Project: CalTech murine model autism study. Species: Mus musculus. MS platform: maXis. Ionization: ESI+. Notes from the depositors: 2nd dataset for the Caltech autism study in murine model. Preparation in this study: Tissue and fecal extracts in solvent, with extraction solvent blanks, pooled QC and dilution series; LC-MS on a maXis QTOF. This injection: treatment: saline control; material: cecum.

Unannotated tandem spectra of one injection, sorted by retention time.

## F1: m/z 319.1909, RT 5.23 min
Ion m/z,rel. int.
165.0902,100
166.0917,20
202.0977,14
203.1116,21
205.1231,17
240.1535,21
243.1481,15
256.1376,30
273.2004,14
283.1712,28
295.1695,15
297.1160,14
301.1807,52
302.1782,14
303.0916,14
303.6694,40
306.0972,14
306.1721,70
306.6693,16
308.6674,18
311.1792,14
319.1940,75

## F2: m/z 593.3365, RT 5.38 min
Ion m/z,rel. int.
124.0762,9
164.0701,5
166.0853,6
180.1026,100
181.1041,14
303.1713,87
304.1719,14
343.1624,12
344.1720,9
468.2465,20
469.2497,5
591.3165,4
591.3487,5
593.3353,35

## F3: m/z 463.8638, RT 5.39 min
Ion m/z,rel. int.
159.1178,4
409.8335,24
410.3327,16
410.8331,5
412.3169,7
418.8362,100
419.3397,67
419.8405,19
420.3405,4
427.8409,88
428.3450,52
428.8479,15
430.3318,7
436.8483,23
437.3479,11
445.8521,9
446.3541,5

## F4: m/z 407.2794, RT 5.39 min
Ion m/z,rel. int.
133.1030,12
137.0465,21
147.1147,12
155.0629,15
159.1150,12
161.1349,20
173.1332,22
175.1104,14
175.1470,11
199.1485,15
209.1509,12
259.1011,15
287.1955,12
325.2613,11
335.2372,14
343.2535,14
353.2456,47
371.2492,16
389.2633,42
392.2059,12
405.2577,17
407.2758,100

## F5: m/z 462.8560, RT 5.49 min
Ion m/z,rel. int.
145.1019,5
147.1172,4
271.2038,8
394.3140,4
408.8275,7
409.3248,5
417.8318,22
418.3306,13
418.8389,15
426.8353,41
427.3365,24
427.8409,8
428.3358,5
435.8404,100
436.3427,54
436.8459,14
437.3455,7
446.3225,5

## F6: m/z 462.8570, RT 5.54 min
Ion m/z,rel. int.
133.1003,6
147.1155,6
211.1495,5
288.2294,6
319.2358,6
394.3093,10
408.8243,10
409.3222,7
410.3095,5
417.8295,37
418.3315,30
418.8386,18
426.8367,35
427.3407,15
427.8444,9
435.8439,100
436.2882,6
436.3429,63
436.8427,14
445.3414,6
460.2721,8
460.3149,7

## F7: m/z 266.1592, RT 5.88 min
Ion m/z,rel. int.
107.0577,49
133.0600,37
154.0815,37
157.0778,51
160.1082,35
178.1679,31
180.0892,55
189.1559,32
203.0600,46
203.0951,34
205.1561,31
219.2027,34
221.1209,52
225.1288,37
229.0264,44
234.1404,34
235.0828,34
237.1418,100
244.1193,44
244.1575,39
249.1789,37
257.1606,61

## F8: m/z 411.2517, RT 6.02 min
Ion m/z,rel. int.
119.0860,3
127.0234,3
131.0838,3
147.1155,2
157.0982,3
187.1503,5
189.1646,2
201.1569,3
311.2766,2
328.2624,3
356.2716,4
357.2725,2
374.2774,3
393.2767,2
393.3188,2
395.3417,2
397.3103,3
409.1729,2
409.2370,3
409.2974,4
409.4872,2
411.2506,100

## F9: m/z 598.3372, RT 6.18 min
Ion m/z,rel. int.
162.0550,77
163.0587,6
190.0504,19
208.0602,100
209.0631,18
355.2622,32
356.2641,12
562.3121,5
580.3270,6
598.3371,9

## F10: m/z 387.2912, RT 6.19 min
Ion m/z,rel. int.
85.0678,55
86.0601,51
93.0694,78
95.0850,75
132.0651,100
133.1038,70
137.0544,54
161.0940,80
189.0942,54
201.1666,65
213.1501,70
217.1849,49
233.1524,51
254.2015,67
294.2776,55
333.7103,52
337.1884,54
345.1313,51
355.2196,52
355.2573,59
370.2970,62
385.3379,52

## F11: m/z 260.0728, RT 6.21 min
Ion m/z,rel. int.
95.0818,6
122.0650,7
144.0827,6
145.0865,7
172.0742,7
174.0387,6
185.0962,6
190.9837,6
195.0684,6
197.1492,8
200.0682,6
201.0718,7
201.1693,7
202.1637,6
203.0431,18
213.1874,7
216.0435,14
226.9701,6
227.1015,6
245.0475,62
245.0826,8
260.0725,100

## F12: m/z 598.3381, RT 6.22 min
Ion m/z,rel. int.
128.0506,4
146.0598,39
147.0637,7
147.1191,4
162.0548,38
190.0499,31
208.0604,100
209.0641,11
239.1786,4
245.1518,5
319.2434,5
355.2630,53
356.2653,11
373.2749,7
562.3132,4
580.3304,4
598.3452,5

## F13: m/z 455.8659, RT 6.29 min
Ion m/z,rel. int.
147.1183,5
159.1167,5
201.1627,4
394.3094,5
396.3277,7
409.8341,4
410.8394,100
411.3412,61
411.8429,18
412.3454,4
419.8449,69
420.3478,35
420.8497,11
427.8428,10
428.3484,5
428.8499,23
429.3497,16
437.8531,7
439.3199,10

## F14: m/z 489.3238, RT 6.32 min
Ion m/z,rel. int.
121.1019,37
145.1016,28
149.1368,25
159.1157,30
173.1336,46
175.1488,32
187.1489,42
191.1790,41
433.2726,27
433.3005,24
453.3010,39
454.3135,29
465.2364,32
469.3322,100
470.3417,39
471.3006,64
471.3344,31
472.3188,31
486.3644,25
487.2602,28
487.3000,23
487.3436,95

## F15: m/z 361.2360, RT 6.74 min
Ion m/z,rel. int.
88.0633,4
135.0769,4
137.0599,100
138.0644,13
189.0921,5
195.1286,5
235.0204,5
325.2080,5
341.2589,8
348.1545,5
352.1570,5
359.2391,4
361.2323,11

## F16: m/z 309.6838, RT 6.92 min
Ion m/z,rel. int.
119.0877,9
143.0560,7
180.0823,6
239.1411,19
248.1464,14
249.1426,11
252.1568,9
257.1534,7
258.1571,10
266.1449,7
287.1671,23
288.6853,8
289.6990,7
289.9146,7
295.0447,7
296.1563,7
296.1867,10
298.1756,100
298.6743,47
299.1782,23
307.1818,25
309.6841,10

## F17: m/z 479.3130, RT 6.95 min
Ion m/z,rel. int.
133.0983,5
143.0899,3
147.1194,3
159.1175,4
173.1353,5
184.0741,6
235.1103,3
311.2584,6
337.2744,3
338.2785,3
341.2862,3
385.2845,2
431.3105,3
439.3137,3
440.3300,3
441.3463,3
458.3620,3
459.3356,6
460.3406,3
476.3246,2
477.3733,4
479.3157,100

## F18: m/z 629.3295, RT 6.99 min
Ion m/z,rel. int.
109.0273,7
127.0373,5
155.0072,4
171.0043,4
173.0198,14
207.0059,24
243.0257,11
281.0457,14
299.0571,4
317.0624,100
318.0655,11
537.2817,10
627.3449,5

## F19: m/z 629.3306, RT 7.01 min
Ion m/z,rel. int.
97.1003,4
98.9837,13
109.0291,7
127.0366,5
155.0113,20
173.0222,12
207.0061,22
225.0186,5
243.0251,14
281.0399,12
317.0642,100
318.0656,15
537.2777,16
538.2816,9
626.3697,5
627.3625,6

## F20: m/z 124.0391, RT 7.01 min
Ion m/z,rel. int.
90.9536,8
124.0399,100

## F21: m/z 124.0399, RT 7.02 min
Ion m/z,rel. int.
110.0073,5
124.0393,100

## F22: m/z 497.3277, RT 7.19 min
Ion m/z,rel. int.
75.9582,15
83.0825,16
107.0874,17
119.0865,16
155.0090,51
173.0163,15
184.0721,81
189.1663,41
224.2093,15
233.1553,17
313.2014,22
313.2744,100
325.2740,30
332.2184,18
342.2098,14
413.3101,20
455.3035,30
457.3065,20
457.3510,28
467.2072,17
494.3454,22
495.3057,86

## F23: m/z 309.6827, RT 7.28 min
Ion m/z,rel. int.
121.1026,11
123.1180,11
163.1441,9
185.1348,10
189.1635,14
199.0806,10
215.0995,14
218.1051,17
231.1068,12
239.1109,10
248.1465,21
257.1452,48
266.1525,47
278.1675,12
287.1604,17
296.6856,10
298.1750,100
298.6798,43
299.1213,10
299.1798,13
300.1959,10
301.7027,10

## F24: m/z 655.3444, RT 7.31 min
Ion m/z,rel. int.
98.9837,9
109.0281,9
127.0379,4
155.0104,4
171.0045,7
173.0220,13
207.0048,20
243.0266,13
247.2434,5
281.0422,23
317.0624,100
318.0658,10
563.2975,8

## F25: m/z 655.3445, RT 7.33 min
Ion m/z,rel. int.
98.9845,10
109.0285,6
127.0407,8
155.0099,6
171.0077,4
173.0189,14
183.0055,5
207.0044,32
243.0264,11
281.0422,13
317.0624,100
318.0619,12
563.2949,12
564.3086,5

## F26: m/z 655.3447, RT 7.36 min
Ion m/z,rel. int.
98.9832,9
109.0292,7
127.0423,6
155.0093,8
173.0205,20
207.0051,31
225.0142,6
243.0238,9
281.0407,12
317.0624,100
318.0636,10
563.3118,5
564.3065,4
655.3416,4

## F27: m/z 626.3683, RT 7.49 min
Ion m/z,rel. int.
155.0171,4
171.0035,4
207.0069,4
243.0251,4
268.0558,4
286.0682,86
287.0722,7
292.3002,38
293.3010,8
310.3116,6
329.2661,4
390.2757,12
531.2504,5
534.3224,14
535.3235,6
623.0319,5
626.3667,100

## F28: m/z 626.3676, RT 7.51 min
Ion m/z,rel. int.
86.0600,4
109.0302,4
124.0124,4
127.0397,3
207.0046,6
225.0161,4
243.0270,17
268.0559,4
286.0674,77
287.0696,11
292.2990,45
293.3100,13
310.3076,12
390.2711,5
534.3182,29
535.3200,10
590.3635,4
608.3599,6
623.0330,3
623.4360,4
624.8403,4
626.3657,100

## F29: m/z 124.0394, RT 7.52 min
Ion m/z,rel. int.
84.9573,7
124.0390,100

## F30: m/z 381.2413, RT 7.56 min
Ion m/z,rel. int.
83.0868,12
97.1002,5
98.1045,4
111.1172,5
112.9996,47
169.0259,100
170.0281,7
269.2428,11
381.2397,19

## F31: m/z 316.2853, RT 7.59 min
Ion m/z,rel. int.
83.0846,72
93.0723,47
95.0848,46
123.0462,49
125.0974,60
151.1135,44
189.0469,47
191.1495,40
191.1768,51
225.2257,88
233.1609,42
234.1557,43
243.1825,44
251.1406,54
263.2329,100
278.2567,46
289.2625,54
297.7037,46
299.2393,43
299.2596,96
301.2568,50
314.3079,44

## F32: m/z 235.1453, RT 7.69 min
Ion m/z,rel. int.
85.0123,10
93.0219,10
94.0193,13
95.0859,11
107.0872,11
109.1038,13
131.0004,12
133.0008,17
146.1006,13
148.9921,14
149.0121,15
161.1063,10
164.1113,10
167.0243,28
167.1147,13
169.0267,17
170.1168,13
198.0975,14
198.1285,100
208.1166,10
228.9718,12
235.1431,96

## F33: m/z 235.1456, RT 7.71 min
Ion m/z,rel. int.
84.0116,10
93.0218,15
95.0846,15
121.0341,13
123.1138,22
131.0056,18
131.0847,11
135.1266,12
149.0131,31
151.1437,13
167.0225,48
168.0302,11
168.9556,17
170.1148,12
171.0483,11
179.0984,11
189.1084,14
197.9395,10
198.1243,84
201.1211,11
207.1155,11
235.1494,100

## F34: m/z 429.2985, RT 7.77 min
Ion m/z,rel. int.
95.0849,1
121.1030,2
123.1174,1
149.1290,1
169.0326,1
174.1331,1
193.1621,1
215.1767,1
245.2218,2
255.2112,1
271.2013,2
273.2183,3
285.1823,1
399.7693,2
408.7691,1
411.3295,1
415.3177,1
426.7909,5
427.2959,3
427.3523,3
427.7887,1
429.2974,100

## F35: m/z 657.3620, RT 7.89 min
Ion m/z,rel. int.
98.9848,11
109.0285,9
127.0399,8
155.0125,7
171.0056,4
173.0197,20
183.0052,5
207.0050,40
208.0054,5
225.0145,6
243.0268,13
281.0413,22
299.0501,5
317.0620,100
318.0641,9
565.3094,14
566.3148,5

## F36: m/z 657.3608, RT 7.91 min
Ion m/z,rel. int.
98.9848,8
109.0267,4
127.0374,6
155.0117,5
173.0209,11
183.0031,4
207.0053,30
243.0272,17
281.0427,18
317.0632,100
318.0681,11
565.3154,18

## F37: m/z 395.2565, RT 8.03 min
Ion m/z,rel. int.
97.1009,7
111.1157,8
112.9988,44
125.1332,9
169.0258,100
170.0272,8
207.2173,13
283.2630,10
395.2560,20

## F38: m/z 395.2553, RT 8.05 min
Ion m/z,rel. int.
83.0862,9
97.1028,6
113.0003,40
169.0264,100
170.0301,6
207.2068,4
283.2631,8
395.2562,22

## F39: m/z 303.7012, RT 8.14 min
Ion m/z,rel. int.
88.0403,9
97.9892,7
107.0636,6
116.0020,8
147.1163,7
149.1298,8
159.1153,7
161.0450,6
173.1341,6
179.0588,9
233.1470,7
242.1625,7
251.1666,6
260.1677,18
272.1846,6
281.1886,6
289.6862,8
292.1928,100
292.6961,47
293.1982,21
294.1900,6
301.1999,24

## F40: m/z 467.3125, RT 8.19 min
Ion m/z,rel. int.
109.1020,3
135.1158,3
147.1167,2
149.1331,2
175.1470,3
177.1635,6
189.1641,3
191.1797,3
201.1631,2
219.1714,2
277.2173,2
313.2496,3
317.2430,4
357.2286,3
382.3528,2
409.3411,5
410.3441,2
427.3547,16
428.3633,4
464.3093,21
465.3065,4
467.3130,100

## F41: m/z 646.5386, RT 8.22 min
Ion m/z,rel. int.
324.2892,11
346.2711,100
347.2751,20

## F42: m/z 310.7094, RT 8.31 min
Ion m/z,rel. int.
83.0858,6
97.9931,9
116.0031,7
123.1159,9
139.0273,4
147.1176,5
173.1339,9
217.1947,5
222.1535,4
231.1580,14
240.1640,40
249.1698,13
258.1747,8
287.7054,5
292.2609,13
293.2365,5
296.7013,11
299.2021,100
299.7036,14
300.2121,5
308.2066,13
309.1304,4

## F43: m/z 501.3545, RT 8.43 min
Ion m/z,rel. int.
99.0506,1
104.1032,1
121.1019,2
138.0252,2
142.9358,1
161.1295,1
201.8569,1
204.1097,1
223.1405,1
226.0979,1
275.8158,1
308.0424,1
335.1680,1
348.7115,2
367.2538,1
468.3400,1
498.3070,1
498.3730,3
499.2585,1
499.3258,11
499.3692,6
501.3550,100

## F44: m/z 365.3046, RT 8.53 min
Ion m/z,rel. int.
88.1138,9
123.0439,100
124.0473,6
137.0605,7
223.0938,14
239.0882,17
295.1617,6
305.2533,6
333.2415,59
334.1960,5
334.2404,11
347.2971,25
348.2967,5
349.3051,5
363.2307,5
363.2849,9
365.2994,55

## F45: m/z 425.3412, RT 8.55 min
Ion m/z,rel. int.
133.1003,53
135.1147,32
145.0992,26
149.1300,30
161.1300,29
175.1488,32
177.1630,48
187.1456,35
189.1611,100
191.1804,53
201.1607,27
203.1821,50
204.1846,27
205.1593,29
227.1815,25
229.1938,27
247.1693,26
373.2234,25
423.2898,69
423.3236,86
423.3678,32
425.3362,67

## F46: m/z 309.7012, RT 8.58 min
Ion m/z,rel. int.
95.0837,13
121.1003,32
123.1185,13
135.1153,22
136.9274,19
161.1311,15
163.1432,14
170.1155,20
171.1199,13
230.1517,32
248.1627,23
249.1660,14
265.2573,14
287.1841,17
289.1985,19
294.2395,16
295.6857,40
298.1930,100
298.6967,39
299.2006,19
307.2086,28
307.6996,18

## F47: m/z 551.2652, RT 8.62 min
Ion m/z,rel. int.
392.1991,3
405.1745,2
407.1884,2
407.2338,2
422.2493,2
423.2603,2
435.2191,4
436.2244,4
451.2443,3
451.2728,3
479.2149,2
494.2261,2
495.2971,2
507.2451,4
508.2411,5
523.2698,12
524.2766,6
525.2788,2
533.3593,3
536.2397,3
549.3401,3
551.2640,100

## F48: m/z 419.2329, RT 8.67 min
Ion m/z,rel. int.
81.0707,8
129.0684,10
137.0590,7
157.1039,9
169.0259,9
185.1346,10
189.0798,7
199.1487,9
204.1017,8
212.1064,10
213.1663,7
295.2468,17
318.1486,10
335.1767,12
345.1662,7
363.1744,12
376.2210,9
387.2916,9
391.2415,13
417.2329,10
417.3369,10
419.2327,100

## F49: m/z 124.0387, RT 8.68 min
Ion m/z,rel. int.
113.9561,7
124.0391,100

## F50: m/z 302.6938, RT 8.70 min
Ion m/z,rel. int.
81.0709,6
161.0455,5
179.0563,8
181.1060,5
187.1473,9
200.1134,5
205.1581,6
247.1826,5
250.1571,7
259.1671,14
268.1620,5
271.1644,15
280.1807,9
288.6846,8
289.1902,10
290.1866,5
291.1855,100
291.6863,54
292.1772,5
300.1911,14
300.6885,5
301.1385,5

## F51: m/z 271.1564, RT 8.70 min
Ion m/z,rel. int.
81.0317,34
91.0328,49
112.9936,41
120.0492,41
131.0004,41
149.0943,41
189.1325,44
200.1079,46
202.9698,43
204.9737,33
213.2402,48
226.1215,38
228.9754,34
238.2203,89
240.1885,39
242.9952,56
252.1734,69
255.1761,36
260.1732,46
263.8067,57
267.1649,38
271.1530,100

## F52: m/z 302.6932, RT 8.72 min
Ion m/z,rel. int.
133.1020,4
135.1168,4
159.1171,6
161.0491,6
187.1083,4
232.1510,5
250.1568,4
280.1802,11
288.6843,10
291.1855,100
291.6861,25
292.1891,8
302.6948,4

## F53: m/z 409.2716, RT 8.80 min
Ion m/z,rel. int.
83.0863,6
111.1186,5
113.0000,38
123.1128,4
125.1329,5
139.1514,4
169.0268,100
170.0336,5
171.0302,6
179.1816,5
186.1506,4
215.1813,4
217.2000,6
291.1619,5
297.2790,7
407.3357,6
409.2702,27

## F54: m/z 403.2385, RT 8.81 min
Ion m/z,rel. int.
173.0838,2
174.0920,7
176.1053,2
187.0972,2
188.1066,12
189.1115,3
198.0936,3
202.1219,8
213.1141,5
216.1384,4
228.1378,14
229.1404,3
317.1656,2
333.1541,2
345.1606,4
347.1732,3
359.1717,2
373.1932,13
374.1934,3
387.2063,3
388.2153,5
403.2384,100

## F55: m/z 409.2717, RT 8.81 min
Ion m/z,rel. int.
97.1017,6
113.0004,19
125.1327,6
169.0258,100
170.0293,7
221.2320,4
279.2710,8
297.2736,6
409.2729,23

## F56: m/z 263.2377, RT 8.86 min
Ion m/z,rel. int.
81.0710,10
83.0871,14
109.1000,32
123.1178,15
131.0843,12
134.0603,15
136.1194,22
140.0099,12
149.1297,11
152.1562,17
177.1379,12
185.1384,26
186.9506,13
190.1741,21
190.9480,12
204.9783,30
219.9227,12
233.1175,31
242.1335,17
245.2269,17
248.0958,20
263.2402,100

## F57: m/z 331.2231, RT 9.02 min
Ion m/z,rel. int.
95.0862,12
113.0573,7
129.0955,7
134.0953,7
151.1082,7
152.0123,6
152.1943,6
154.9306,6
165.0892,9
174.9884,6
206.9937,7
212.2146,9
239.0536,6
241.2512,7
245.2303,6
263.2419,6
284.3031,6
291.1903,6
293.2825,6
306.6756,9
317.1988,7
331.2233,100

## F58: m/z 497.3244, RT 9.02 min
Ion m/z,rel. int.
83.0859,5
85.1010,4
98.9837,17
116.9958,5
126.1370,5
155.0087,85
163.1511,4
173.0209,25
229.0481,56
303.1815,5
311.2405,4
325.3081,5
382.8033,5
409.0897,5
423.2869,12
453.2233,4
479.3234,4
494.2678,6
494.3523,4
495.3091,8
495.3456,11
497.3252,100

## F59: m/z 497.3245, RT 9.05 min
Ion m/z,rel. int.
94.9464,4
98.9837,22
111.1197,6
116.9932,5
155.0110,100
173.0202,12
186.9723,5
229.0111,4
229.0476,39
230.0476,5
305.3429,4
325.3072,10
423.2849,13
424.2888,6
457.3721,5
461.5025,4
495.2928,5
495.3451,10
497.3205,78

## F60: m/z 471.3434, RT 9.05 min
Ion m/z,rel. int.
81.0713,4
171.0302,4
187.1484,3
190.0890,4
200.0740,5
214.0932,5
218.1198,4
218.1539,4
242.1170,6
243.1199,4
253.8688,4
257.2289,4
314.0887,4
321.2771,4
328.2257,6
344.1845,51
345.1896,8
409.2708,5
456.2709,14
469.3006,4
469.3312,6
471.3443,100

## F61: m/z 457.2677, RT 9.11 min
Ion m/z,rel. int.
113.0003,5
115.0411,9
147.1179,12
187.0325,4
189.1612,4
191.0079,6
203.1843,4
226.0316,4
234.0149,4
243.0580,4
278.1374,4
278.8976,4
283.2627,5
371.8152,4
409.4717,4
412.3306,4
413.2710,4
423.3216,8
455.2532,5
455.3152,4
455.3555,4
457.2654,100

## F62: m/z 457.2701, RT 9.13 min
Ion m/z,rel. int.
115.0355,5
134.9813,4
185.1218,4
189.1651,4
191.0076,5
193.1183,3
199.1443,4
247.1643,3
265.0654,3
267.2096,3
273.2560,4
287.9540,3
326.2493,3
363.2824,4
364.1865,3
395.3284,3
411.3649,5
412.3617,3
439.3473,4
455.2401,15
455.3261,4
457.2698,100

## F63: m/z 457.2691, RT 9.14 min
Ion m/z,rel. int.
89.0437,2
107.0921,2
147.1178,2
165.1313,3
169.0270,7
189.1666,6
191.1808,7
203.1806,3
205.1610,2
213.7990,2
215.1902,2
234.2278,3
249.1903,3
363.2777,3
393.3519,3
411.3635,13
413.7836,2
439.3545,7
440.3593,3
455.2397,6
455.3064,5
457.2698,100
